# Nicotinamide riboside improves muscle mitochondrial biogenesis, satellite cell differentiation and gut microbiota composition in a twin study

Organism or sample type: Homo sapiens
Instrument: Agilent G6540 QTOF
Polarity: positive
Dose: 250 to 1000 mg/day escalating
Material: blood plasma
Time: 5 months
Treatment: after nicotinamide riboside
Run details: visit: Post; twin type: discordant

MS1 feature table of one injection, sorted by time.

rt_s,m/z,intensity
709,209.162,6.6e2
709,585.476,6.5e2
709,586.451,5.5e2
709,659.515,5.1e2
709,198.156,5.0e2
709,410.346,4.9e2
709,223.987,7.4e2
709,155.117,5.1e2
709,143.081,5.0e2
709,175.148,4.3e2
710,746.560,6.0e2
710,227.209,5.6e2
710,228.229,5.3e2
710,711.209,5.1e2
710,484.407,5.0e2
710,226.121,4.9e2
710,112.039,4.0e2
710,149.023,4.0e2
711,237.167,4.7e2
711,572.460,4.2e2
711,211.089,4.0e2
712,378.325,8.5e2
712,131.162,6.1e2
712,372.277,5.8e2
712,74.096,5.7e2
712,406.202,4.0e2
712,601.472,7.6e2
712,169.086,5.2e2
712,172.098,4.3e2
713,237.232,8.6e2
713,334.311,7.4e2
713,312.159,6.2e2
713,131.081,5.7e2
713,341.355,4.1e2
714,349.293,5.1e2
714,366.317,4.0e2
714,429.337,7.0e2
714,199.176,5.1e2
714,185.163,4.4e2
714,166.088,4.3e2
715,306.278,5.4e2
715,615.487,1.0e3
715,300.203,8.6e2
715,193.144,7.9e2
715,325.204,5.8e2
715,295.224,4.1e2
715,421.352,4.0e2
716,453.397,1.2e3
716,440.385,6.0e2
717,155.116,5.7e2
717,283.178,4.7e2
717,352.319,6.6e2
717,313.328,5.5e2
717,240.200,5.1e2
717,112.039,4.9e2
718,199.130,1.3e3
718,208.134,6.1e2
718,251.151,5.7e2
718,272.257,5.7e2
718,297.244,4.9e2
718,484.383,4.0e2
719,242.223,9.7e2
719,224.129,8.8e2
719,484.412,4.6e2
719,111.055,4.0e2
719,202.180,4.0e2
719,334.308,7.3e2
719,351.332,5.6e2
719,252.205,5.6e2
719,379.311,4.6e2
719,346.130,4.4e2
719,85.075,4.3e2
719,708.509,4.1e2
719,230.173,4.1e2
719,223.179,4.1e2
720,111.091,7.0e2
720,153.101,6.1e2
720,155.121,4.9e2
720,311.183,4.8e2
720,89.059,5.4e2
720,369.348,5.2e2
720,144.138,4.8e2
721,227.172,1.9e3
721,257.223,1.0e3
721,172.134,4.9e2
722,385.351,1.1e3
722,422.350,8.0e2
722,288.253,6.1e2
722,659.514,5.2e2
722,211.169,4.9e2
722,498.397,4.6e2
722,528.434,4.1e2
722,470.367,4.1e2
722,319.284,7.2e2
722,133.076,5.4e2
722,145.076,4.5e2
722,305.268,4.0e2
723,213.141,7.8e2
723,234.098,6.9e2
723,201.104,6.8e2
